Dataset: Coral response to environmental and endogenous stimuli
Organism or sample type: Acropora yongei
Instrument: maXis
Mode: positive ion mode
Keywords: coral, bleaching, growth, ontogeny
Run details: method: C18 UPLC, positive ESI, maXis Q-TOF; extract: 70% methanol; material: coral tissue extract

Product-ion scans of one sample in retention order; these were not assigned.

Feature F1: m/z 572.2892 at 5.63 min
# m/z,I(rel)
106.0470,0.33
119.0847,0.35
131.0838,0.35
149.1298,0.24
169.0976,0.27
171.1173,0.29
173.0193,0.27
173.1335,0.28
185.1384,0.29
200.1481,0.18
285.2482,0.17
295.2420,0.19
311.1880,0.20
313.2446,0.21
387.2885,1.00
388.2951,0.49
493.1396,0.18
509.2542,0.18

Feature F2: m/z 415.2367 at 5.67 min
# m/z,I(rel)
99.0430,0.12
99.0806,0.14
107.0840,0.14
116.0629,0.14
117.0663,0.13
119.0850,1.00
120.0897,0.21
121.0924,0.12
132.0997,0.10
135.0834,0.13
139.0766,0.20
146.9873,0.11
173.0934,0.14
240.0544,0.13
251.0307,0.13
281.1211,0.14
303.1106,0.11
337.1756,0.11

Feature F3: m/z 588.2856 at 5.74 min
# m/z,I(rel)
105.0699,0.25
137.0957,0.25
139.1141,0.35
149.1145,0.32
173.0213,0.30
184.0693,1.00
191.1410,0.92
193.1242,0.25
217.1257,0.41
217.1580,0.34
246.1544,0.28
296.1518,0.27
311.2366,0.31
320.0193,0.30
403.2831,0.73
404.3033,0.40
405.2997,0.33
483.2547,0.34

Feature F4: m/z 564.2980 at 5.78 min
# m/z,I(rel)
95.0963,0.11
109.1006,0.10
121.1038,0.10
131.0862,0.16
146.9817,1.00
164.9927,0.10
277.1346,0.10
359.2560,0.26
368.1849,0.10
379.1679,0.10
381.1197,0.10
381.2401,0.50
382.2447,0.22
395.4878,0.09
422.3795,0.09
505.2319,0.43
506.2411,0.18
507.2295,0.12

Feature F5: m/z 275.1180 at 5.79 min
# m/z,I(rel)
109.1039,0.25
112.9895,0.77
119.0144,0.23
121.1023,0.25
131.0003,1.00
132.0243,0.24
138.0576,0.23
140.9842,0.45
145.1040,0.24
147.0289,0.44
149.0145,0.45
156.0374,0.62
158.9966,0.23
167.0158,0.33
183.0002,0.34
191.0200,0.38
194.0956,0.26
220.0200,0.24

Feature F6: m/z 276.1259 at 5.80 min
# m/z,I(rel)
97.0266,0.25
98.9753,0.29
105.0699,0.23
112.9913,0.24
118.0738,0.22
119.0164,0.25
120.0881,0.23
124.0290,0.24
124.9934,0.23
131.0007,1.00
147.0305,0.69
149.0128,0.45
156.0356,0.97
159.0002,0.24
177.0066,0.20
191.0200,0.25
203.0183,0.20
205.0357,0.26

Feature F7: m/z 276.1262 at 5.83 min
# m/z,I(rel)
91.0536,0.11
97.0275,0.13
98.0334,0.11
98.9760,0.17
105.0718,0.14
109.0197,0.13
110.0127,0.11
118.0279,0.18
123.0182,0.16
131.0008,0.45
147.0316,0.42
149.0109,0.30
156.0356,1.00
158.9975,0.14
191.0232,0.20
203.0209,0.20
227.0233,0.18
233.0343,0.13

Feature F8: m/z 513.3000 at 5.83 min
# m/z,I(rel)
91.0549,0.18
105.1083,0.26
133.1050,0.22
135.1202,0.31
147.1166,0.31
159.1135,0.43
161.1344,0.26
163.1471,0.28
175.1500,0.20
176.1516,0.26
241.1976,0.47
241.8086,0.21
259.0803,0.18
277.2147,0.29
356.1635,0.20
356.8813,0.23
379.1844,0.26
511.2832,1.00

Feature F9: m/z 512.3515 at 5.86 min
# m/z,I(rel)
104.1065,1.00
105.0736,0.31
107.0844,0.35
109.0996,0.35
132.1029,0.45
178.1073,0.69
179.1464,0.34
185.1290,0.66
245.0628,0.32
253.0715,0.33
265.9553,0.32
284.1252,0.39
301.1869,0.32
328.1879,0.47
347.1586,0.38
399.8965,0.32
457.2405,0.40
512.3541,0.93

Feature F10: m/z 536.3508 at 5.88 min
# m/z,I(rel)
80.1136,0.11
104.1079,0.49
132.1017,0.39
174.9361,0.13
175.1520,0.12
178.1053,0.30
228.0591,0.13
262.9261,0.20
321.0382,0.11
375.9307,0.12
376.3359,0.11
403.2543,0.13
481.2217,0.11
491.9423,0.11
518.3433,0.11
530.4931,0.11
534.2753,0.15
536.3586,1.00

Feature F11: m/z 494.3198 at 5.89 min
# m/z,I(rel)
104.1081,0.67
121.1010,0.41
133.0964,0.17
135.1199,0.17
175.1415,0.19
184.0722,1.00
185.1302,0.17
200.9258,0.17
277.9531,0.19
327.1107,0.18
339.1675,0.21
365.1585,0.18
402.2758,0.17
405.2596,0.30
423.1685,0.17
445.2996,0.17
477.3272,0.25
491.3157,0.33

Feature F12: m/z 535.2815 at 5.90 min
# m/z,I(rel)
104.1079,0.06
158.9722,0.05
277.1343,0.06
293.1354,0.05
318.1743,0.04
343.8663,0.05
349.1527,0.06
353.1281,0.05
373.2385,0.05
376.3266,0.05
377.3947,0.06
417.9041,0.05
429.1587,0.06
435.7721,0.05
445.1277,0.05
501.2690,0.06
518.3271,0.04
535.2894,1.00

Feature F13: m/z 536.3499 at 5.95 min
# m/z,I(rel)
104.1082,0.94
105.1104,0.17
132.1027,0.47
182.0348,0.15
184.0745,0.15
303.2039,0.15
305.2171,0.18
307.1010,0.15
363.1649,0.15
364.1631,0.15
365.8398,0.15
375.2444,0.14
380.1020,0.16
394.8663,0.17
404.2383,0.16
432.2316,0.15
451.1480,0.19
536.3571,1.00

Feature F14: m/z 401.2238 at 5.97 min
# m/z,I(rel)
129.0682,0.12
161.0616,0.12
171.0492,0.15
175.0362,0.14
188.9132,0.14
203.1038,0.14
221.0600,0.11
247.9154,0.12
247.9906,0.13
259.1289,0.22
301.1382,1.00
302.1372,0.31
304.0916,0.12
317.1348,0.38
332.1591,0.20
347.7484,0.14
351.0331,0.15
399.2917,0.11

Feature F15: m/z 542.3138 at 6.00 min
# m/z,I(rel)
95.0845,0.02
146.9825,0.17
148.9892,0.03
149.1399,0.03
184.0721,1.00
185.0760,0.11
201.0789,0.02
221.0837,0.02
257.0475,0.03
295.2209,0.02
312.0907,0.02
337.2715,0.06
338.2791,0.03
395.4846,0.03
404.4862,0.04
483.2476,0.08
484.2483,0.04
502.1916,0.02

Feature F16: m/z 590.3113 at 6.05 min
# m/z,I(rel)
87.1032,0.12
146.9806,0.90
147.9803,0.13
184.0707,0.21
260.0513,0.12
331.2635,0.35
349.2699,0.31
385.2691,0.50
386.2735,0.21
387.2957,0.17
405.2983,0.78
406.3067,0.20
407.2554,0.46
408.2519,0.22
485.2571,0.13
531.2443,1.00
532.2536,0.40
590.3121,0.20

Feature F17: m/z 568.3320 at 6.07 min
# m/z,I(rel)
104.1062,0.20
105.1183,0.04
181.1199,0.05
184.0729,1.00
185.0765,0.12
193.0989,0.04
226.9585,0.04
258.1107,0.04
263.1387,0.03
288.9757,0.04
295.1623,0.04
338.8541,0.04
507.2435,0.04
509.1991,0.04
550.3342,0.06
565.3824,0.13
566.3993,0.05
568.3353,0.05

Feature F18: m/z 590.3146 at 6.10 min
# m/z,I(rel)
104.1076,0.37
146.9832,0.08
147.1150,0.06
149.1374,0.06
184.0713,0.28
184.1053,0.07
193.0854,0.07
208.0017,0.06
405.3109,0.12
406.2927,0.06
407.2477,0.08
407.3070,0.06
488.2344,0.06
531.2509,1.00
532.2529,0.30
533.2412,0.11
534.2697,0.06
590.3164,0.09

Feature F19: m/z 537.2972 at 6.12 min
# m/z,I(rel)
119.0838,0.08
123.0448,0.10
125.0084,0.11
158.9722,0.09
170.9921,0.11
183.0673,0.09
203.0586,0.09
260.0942,0.11
284.9176,0.10
311.0055,0.10
325.1451,0.11
336.0399,0.09
346.2043,0.11
353.1432,0.14
363.2067,0.11
376.9735,0.10
389.3140,0.09
537.3034,1.00

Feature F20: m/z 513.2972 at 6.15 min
# m/z,I(rel)
95.0865,0.09
104.1028,0.08
117.9614,0.08
153.0760,0.09
184.0745,0.22
202.0558,0.09
202.0784,0.10
204.0579,0.08
222.0790,0.08
236.0410,0.08
248.1317,0.09
323.1920,0.10
325.1915,0.09
351.2233,0.08
357.9951,0.08
380.1446,0.09
405.7921,0.09
513.3017,1.00

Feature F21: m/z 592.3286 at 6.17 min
# m/z,I(rel)
104.1060,0.13
135.1107,0.11
143.0831,0.12
146.9804,1.00
155.0473,0.11
163.1165,0.14
164.9894,0.12
179.1065,0.15
207.1370,0.10
243.1382,0.12
325.2612,0.11
372.9042,0.10
375.2059,0.11
387.2877,0.32
409.2705,0.24
445.2664,0.10
533.2661,0.55
534.2623,0.20

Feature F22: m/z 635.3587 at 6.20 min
# m/z,I(rel)
159.0429,0.05
164.0763,0.03
177.0273,0.02
184.0192,0.03
207.9973,0.02
272.1348,0.03
275.1537,0.03
289.1547,0.14
290.1541,0.03
300.1328,0.06
365.2390,0.03
367.1718,0.03
369.2044,1.00
369.3017,0.02
370.2054,0.40
371.2115,0.03
373.2300,0.03
500.1429,0.03

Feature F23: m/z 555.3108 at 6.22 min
# m/z,I(rel)
177.0263,0.04
177.0483,0.04
192.0775,0.04
216.1434,0.04
226.9486,0.04
233.0907,0.35
234.0965,0.05
263.0973,0.04
287.1625,0.04
289.1532,1.00
290.1584,0.19
290.6839,0.04
291.1646,0.07
307.1621,0.11
330.1847,0.04
369.1971,0.04
425.8381,0.04
464.3727,0.04

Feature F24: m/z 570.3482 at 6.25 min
# m/z,I(rel)
104.1125,0.28
149.1301,0.10
159.0574,0.10
171.1195,0.09
181.0372,0.10
184.0735,1.00
184.1080,0.09
185.0756,0.16
201.1618,0.09
270.0439,0.10
281.1975,0.09
302.1339,0.11
337.1496,0.12
351.2046,0.10
387.2940,0.10
440.6963,0.10
478.2451,0.11
513.2656,0.10

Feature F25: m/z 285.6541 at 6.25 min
# m/z,I(rel)
104.1073,0.28
112.9895,0.65
113.0573,0.27
118.9165,0.34
121.0988,0.27
131.0012,0.69
136.9276,0.26
150.0405,0.29
161.1298,0.26
163.0173,0.27
166.9409,0.27
167.0408,0.36
175.0836,0.38
184.0722,1.00
226.0133,0.28
229.1013,0.33
234.9415,0.27
277.1640,0.29

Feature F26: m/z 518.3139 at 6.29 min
# m/z,I(rel)
95.0846,0.13
104.1043,0.47
105.1124,0.13
146.9814,0.46
154.9432,0.16
184.0730,0.42
246.0359,0.14
260.9197,0.15
283.0562,0.14
299.2009,0.20
313.2709,0.33
332.1549,0.14
395.4756,0.26
433.2907,0.20
434.3070,0.17
459.2476,1.00
460.2574,0.29
465.1880,0.14

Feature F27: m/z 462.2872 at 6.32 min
# m/z,I(rel)
105.0696,0.10
120.9654,0.23
145.9985,0.24
172.9494,0.12
197.1330,0.11
206.0672,0.12
277.1378,0.13
307.0523,0.10
340.1604,0.11
340.2852,0.21
343.7043,0.10
369.1133,0.12
401.2413,0.19
402.2538,0.10
419.1829,0.12
419.2522,1.00
421.2511,0.15
445.2540,0.14

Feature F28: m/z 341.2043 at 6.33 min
# m/z,I(rel)
94.0763,0.34
105.0689,0.34
121.0902,0.32
131.0942,0.46
133.1023,0.51
134.0957,1.00
154.0750,0.35
155.0861,0.53
159.1129,0.34
173.1328,0.59
178.0270,0.37
183.1228,0.41
201.1293,0.34
212.1683,0.37
221.0988,0.32
263.1653,0.37
273.1338,0.33
302.2036,0.38

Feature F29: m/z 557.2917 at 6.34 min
# m/z,I(rel)
95.0847,0.19
109.1017,0.12
111.1170,0.10
123.1162,0.20
137.1318,0.17
191.0005,0.10
221.2310,0.12
239.2385,0.65
240.2432,0.10
244.9877,0.12
257.2497,0.16
289.1542,0.15
313.2725,1.00
314.2806,0.15
315.2861,0.16
331.2905,0.13
387.7021,0.12
482.3631,0.12

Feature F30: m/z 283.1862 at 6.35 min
# m/z,I(rel)
104.1075,1.00
105.1102,0.30
112.9920,0.32
118.9208,0.56
136.9285,0.37
139.0333,0.48
140.9227,0.32
162.9463,0.89
163.9650,0.23
180.9530,0.49
181.9678,0.40
184.0740,0.29
192.9585,0.28
198.9694,0.40
210.9662,0.44
216.9763,0.34
222.1387,0.26
241.0072,0.38

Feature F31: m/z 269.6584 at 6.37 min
# m/z,I(rel)
112.9912,0.59
118.9212,0.65
136.9323,0.75
146.0118,0.45
154.9421,1.00
155.0548,0.45
156.9987,0.36
158.0353,0.40
162.9471,0.45
172.9620,0.35
174.9469,0.57
174.9830,0.44
176.9839,0.31
177.0194,0.32
180.9598,0.61
184.0731,0.48
226.9638,0.37
253.0307,0.33

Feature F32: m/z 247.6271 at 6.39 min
# m/z,I(rel)
118.9231,0.16
124.0379,0.19
136.9310,1.00
149.0379,0.21
154.9463,0.27
161.9645,0.21
162.9478,0.26
184.9443,0.19
190.9620,0.18
191.0693,0.15
192.9512,0.36
193.0578,0.15
193.9603,0.16
194.9637,0.18
198.0112,0.18
210.9668,0.27
217.9935,0.15
228.9837,0.17

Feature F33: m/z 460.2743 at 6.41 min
# m/z,I(rel)
120.9650,0.06
129.9061,0.03
145.9978,0.05
176.9916,0.51
177.9960,0.04
195.0031,0.11
196.0056,0.04
199.0263,0.03
219.0173,0.03
266.2864,0.05
336.9452,0.06
337.2712,0.09
338.2784,0.03
399.2324,0.04
417.2376,1.00
418.2432,0.21
419.2468,0.09
460.2706,0.05

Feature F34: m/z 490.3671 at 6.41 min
# m/z,I(rel)
104.1069,1.00
104.1272,0.06
105.1113,0.06
121.1015,0.07
132.1032,0.11
145.1016,0.07
158.9622,0.07
200.9541,0.06
203.1777,0.07
207.0682,0.09
251.0873,0.06
284.2830,0.06
319.2224,0.08
367.1313,0.06
383.1890,0.07
417.1641,0.06
472.3708,0.06
490.3741,0.93

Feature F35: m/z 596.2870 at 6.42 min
# m/z,I(rel)
110.0203,0.07
120.9662,0.23
123.1199,0.07
146.9818,0.29
164.9925,0.08
184.0747,0.07
201.1573,0.06
207.9971,1.00
209.0040,0.09
248.1349,0.07
317.2095,0.07
389.3020,0.54
390.3103,0.07
411.2840,0.17
491.2454,0.11
509.2706,0.23
535.2789,0.21
594.3539,0.09

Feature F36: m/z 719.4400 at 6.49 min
# m/z,I(rel)
104.1049,0.08
184.0649,0.09
226.9576,0.07
275.1699,0.07
279.9176,0.07
308.9557,0.08
371.2178,1.00
371.2803,0.10
372.2230,0.24
372.2741,0.09
373.2332,0.07
374.1734,0.13
379.2062,0.07
418.2338,0.07
472.3145,0.08
525.2033,0.08
589.8348,0.09
717.3564,0.09

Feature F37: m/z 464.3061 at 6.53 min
# m/z,I(rel)
98.9834,0.13
107.9654,0.14
123.1263,0.15
147.0063,0.16
158.9645,0.15
180.1652,0.15
192.9526,0.15
224.1031,0.14
241.0694,0.15
292.3024,1.00
293.3105,0.33
294.3016,0.17
295.2104,0.14
310.3075,0.30
311.3175,0.26
390.2841,0.28
391.2635,0.14
445.2971,0.20

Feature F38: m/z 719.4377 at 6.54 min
# m/z,I(rel)
145.1063,0.08
158.9570,0.08
184.0735,0.15
238.1460,0.09
343.2943,0.07
352.2420,0.07
367.2301,0.09
369.1929,0.07
371.2191,1.00
372.2228,0.34
373.2219,0.11
389.9224,0.09
410.2621,0.08
444.2082,0.08
464.3293,0.09
518.1437,0.08
617.2556,0.11
701.4014,0.08

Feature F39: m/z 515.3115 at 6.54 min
# m/z,I(rel)
104.1068,0.04
113.0572,0.02
122.0533,0.02
132.1018,0.02
177.0799,0.02
184.0794,0.02
226.9558,0.02
239.1267,0.02
243.9361,0.02
260.0842,0.03
312.6850,0.03
315.0861,0.03
391.0864,0.02
453.2466,0.03
455.0915,0.02
509.1906,0.02
510.1656,0.02
515.3178,1.00

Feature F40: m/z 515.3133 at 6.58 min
# m/z,I(rel)
168.0639,0.09
183.0241,0.09
184.0702,0.08
191.1407,0.09
225.1621,0.10
226.9454,0.08
228.0531,0.09
246.9480,0.09
286.9128,0.08
293.0501,0.10
321.9660,0.12
331.1182,0.09
400.2069,0.09
400.2387,0.09
404.7984,0.09
410.8832,0.10
459.2575,0.08
515.3196,1.00

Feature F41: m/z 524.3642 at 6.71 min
# m/z,I(rel)
129.9855,0.14
151.1126,0.16
158.9672,0.17
158.9922,0.15
167.1082,0.13
170.9998,0.16
184.0740,1.00
185.0726,0.32
195.0984,0.14
202.0700,0.11
205.1226,0.11
227.0385,0.14
253.1444,0.17
341.3051,0.28
356.9718,0.12
391.2285,0.11
419.3171,0.13
419.3741,0.12

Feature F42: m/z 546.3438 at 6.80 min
# m/z,I(rel)
71.9099,0.03
104.1070,0.44
105.1073,0.04
109.1017,0.03
146.9810,0.18
147.9867,0.03
184.0717,0.05
281.1676,0.03
302.0753,0.03
341.3050,0.12
342.3076,0.04
461.2613,0.06
462.2689,0.03
463.2688,0.03
487.2780,1.00
488.2831,0.29
489.2928,0.08
526.3031,0.03

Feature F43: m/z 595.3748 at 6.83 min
# m/z,I(rel)
104.1082,0.13
112.0502,0.15
238.9330,0.10
266.9264,0.10
278.9161,0.13
317.2093,0.10
324.9009,0.10
335.1792,0.12
340.8798,0.11
391.1810,0.11
392.8803,0.14
446.7959,0.12
459.3897,0.15
465.2305,0.12
482.9351,0.14
507.2616,0.11
509.3120,0.10
595.3804,1.00

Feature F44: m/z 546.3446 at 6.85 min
# m/z,I(rel)
104.1070,0.70
120.9675,0.09
121.0638,0.09
124.0778,0.08
146.9801,0.11
184.0722,0.09
200.9512,0.13
207.9941,0.22
283.0360,0.08
341.3078,0.23
342.3032,0.27
381.2895,0.12
443.2563,0.19
444.2527,0.09
461.2626,0.42
462.2558,0.13
487.2772,1.00
488.2811,0.21

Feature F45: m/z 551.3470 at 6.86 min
# m/z,I(rel)
122.9697,0.09
125.0618,0.08
184.0717,0.35
207.9970,0.13
221.9426,0.10
262.9164,0.08
281.1308,0.08
309.0500,0.08
341.2988,0.19
342.3088,0.14
364.1895,0.08
395.0362,0.08
435.2736,0.08
443.2610,0.09
461.2666,0.23
462.2619,0.08
517.3607,0.08
551.3548,1.00

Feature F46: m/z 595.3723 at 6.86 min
# m/z,I(rel)
104.1069,0.48
146.9799,0.63
158.9621,0.63
175.0731,0.54
184.0710,1.00
194.1654,0.64
207.9970,0.50
252.8974,0.47
279.0458,0.51
292.8458,0.72
327.1844,0.50
340.9019,0.62
357.8708,0.50
389.2195,0.56
395.2142,0.48
398.2386,0.55
505.2282,0.48
517.3833,0.62

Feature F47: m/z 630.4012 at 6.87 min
# m/z,I(rel)
123.1154,0.09
146.9792,0.14
158.9621,0.07
251.1597,0.09
297.1355,0.07
363.2131,0.43
364.2161,0.17
381.1580,0.09
414.1331,0.07
447.3402,0.33
448.3399,0.12
540.1535,0.08
547.2254,0.09
570.3081,0.08
571.3365,1.00
572.3321,0.36
573.3470,0.11
630.4099,0.25

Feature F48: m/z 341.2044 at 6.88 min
# m/z,I(rel)
109.0622,0.09
111.0447,0.16
125.0618,0.09
133.0643,0.09
133.1033,0.10
135.1211,0.09
137.0593,1.00
138.0644,0.09
139.0718,0.09
147.1138,0.10
155.0620,0.10
157.1050,0.08
163.1062,0.15
166.0704,0.09
170.9295,0.09
171.1091,0.11
231.1259,0.09
231.1684,0.09

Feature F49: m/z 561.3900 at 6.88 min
# m/z,I(rel)
120.9631,0.12
189.0582,0.13
229.9715,0.11
273.1630,0.14
288.9167,0.12
289.8904,0.13
314.6872,0.13
322.1554,0.11
362.8766,0.13
363.2157,0.13
373.2461,0.13
374.1964,0.17
379.1364,0.11
397.8416,0.17
447.1074,0.11
515.2354,0.13
559.2930,0.12
561.3945,1.00

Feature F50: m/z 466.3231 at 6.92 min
# m/z,I(rel)
155.0108,0.06
198.0518,0.02
294.3153,1.00
295.3188,0.19
296.3209,0.02
312.3236,0.23
313.3268,0.07
392.2914,0.09
448.3128,0.06
449.3329,0.02
466.3281,0.03

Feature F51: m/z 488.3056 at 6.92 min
# m/z,I(rel)
120.9656,0.13
145.9986,0.13
164.0106,0.06
176.9918,0.88
178.0002,0.09
195.0008,0.15
196.0103,0.10
315.0580,0.06
364.9837,0.06
365.3002,0.12
427.2613,0.21
429.3317,0.06
445.2689,1.00
446.2701,0.44
447.2795,0.10
447.3304,0.06
448.2780,0.07
471.3287,0.07

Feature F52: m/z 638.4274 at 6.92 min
# m/z,I(rel)
109.1017,0.10
184.0460,0.08
184.0731,1.00
185.0770,0.11
195.1066,0.08
247.1326,0.06
271.1275,0.08
311.1422,0.08
366.8948,0.06
373.2220,0.11
375.2712,0.06
397.2306,0.06
473.3183,0.06
507.3648,0.08
552.2554,0.07
594.2498,0.10
635.4047,0.06
638.4358,0.16

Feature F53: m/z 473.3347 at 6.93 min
# m/z,I(rel)
133.0987,1.00
142.1276,0.75
165.1612,0.76
181.1577,0.76
193.1629,0.87
208.1032,0.60
249.9186,0.63
253.9238,0.62
270.9047,0.68
294.3155,0.66
307.1602,0.72
311.0720,0.78
335.2194,0.63
341.1812,0.51
341.2695,0.50
411.3029,0.79
432.1859,0.51
461.2301,0.62

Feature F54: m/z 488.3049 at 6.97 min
# m/z,I(rel)
117.0704,0.04
120.9655,0.12
145.9981,0.14
159.0649,0.03
176.9915,0.69
177.0322,0.03
178.0000,0.05
178.9944,0.04
195.0038,0.16
228.9133,0.04
365.2990,0.14
366.3069,0.04
427.2554,0.12
445.2675,1.00
446.2725,0.20
447.2709,0.07
448.2745,0.04
488.3077,0.05

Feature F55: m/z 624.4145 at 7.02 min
# m/z,I(rel)
125.0617,0.06
164.1091,0.06
184.0735,1.00
185.0764,0.10
216.9222,0.07
224.0993,0.07
238.0816,0.06
240.0848,0.06
283.1162,0.08
355.2327,0.06
368.2415,0.07
376.1544,0.08
452.2769,0.06
463.3308,0.06
481.3095,0.06
490.2619,0.08
569.3193,0.11
624.4203,0.15

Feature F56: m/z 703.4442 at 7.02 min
# m/z,I(rel)
145.1039,0.10
164.1142,0.09
184.0732,0.15
193.0798,0.09
226.9574,0.09
286.1178,0.11
327.1933,0.35
373.2459,0.08
382.0558,0.13
399.2485,1.00
400.2565,0.31
401.2949,0.09
405.2950,0.09
438.9391,0.09
472.2709,0.11
526.2661,0.08
611.1941,0.11
700.5105,0.10

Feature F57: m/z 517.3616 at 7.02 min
# m/z,I(rel)
45.9503,0.18
104.1048,0.15
127.0391,0.18
135.1175,0.13
159.1176,0.16
167.9220,0.14
175.0835,0.14
176.9820,0.15
195.1205,0.15
218.9317,0.18
294.9815,0.21
313.1411,0.19
355.1540,0.19
390.8622,0.15
406.7466,0.13
454.2853,0.15
457.3232,0.14
517.3647,1.00

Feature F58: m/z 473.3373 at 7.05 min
# m/z,I(rel)
104.1028,0.08
132.9862,0.08
157.9950,0.09
199.8186,0.09
200.0719,0.12
203.0555,0.09
226.9244,0.08
251.0366,0.08
255.0794,0.14
275.1301,0.10
295.1046,0.10
311.3738,0.12
373.2652,0.09
389.2625,0.17
413.0159,0.11
413.5054,0.13
471.2853,0.08
473.3442,1.00

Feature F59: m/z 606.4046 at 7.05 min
# m/z,I(rel)
124.9994,0.15
184.0718,1.00
185.0748,0.17
198.1035,0.23
200.9508,0.36
226.9574,0.16
229.1031,0.17
262.9228,0.22
301.0624,0.22
337.1714,0.20
337.2263,0.16
340.1967,0.18
348.2680,0.16
381.2355,0.20
403.2783,0.16
420.8913,0.16
536.3089,0.18
604.4135,0.18

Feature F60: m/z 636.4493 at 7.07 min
# m/z,I(rel)
73.0177,0.06
124.9999,0.10
184.0720,1.00
184.7755,0.07
185.0732,0.08
186.0275,0.07
226.9484,0.10
265.9648,0.07
301.1280,0.06
303.1135,0.06
308.1758,0.07
308.2247,0.06
355.2213,0.10
356.2216,0.08
371.2263,0.07
371.3183,0.07
619.3143,0.06
636.4584,0.10
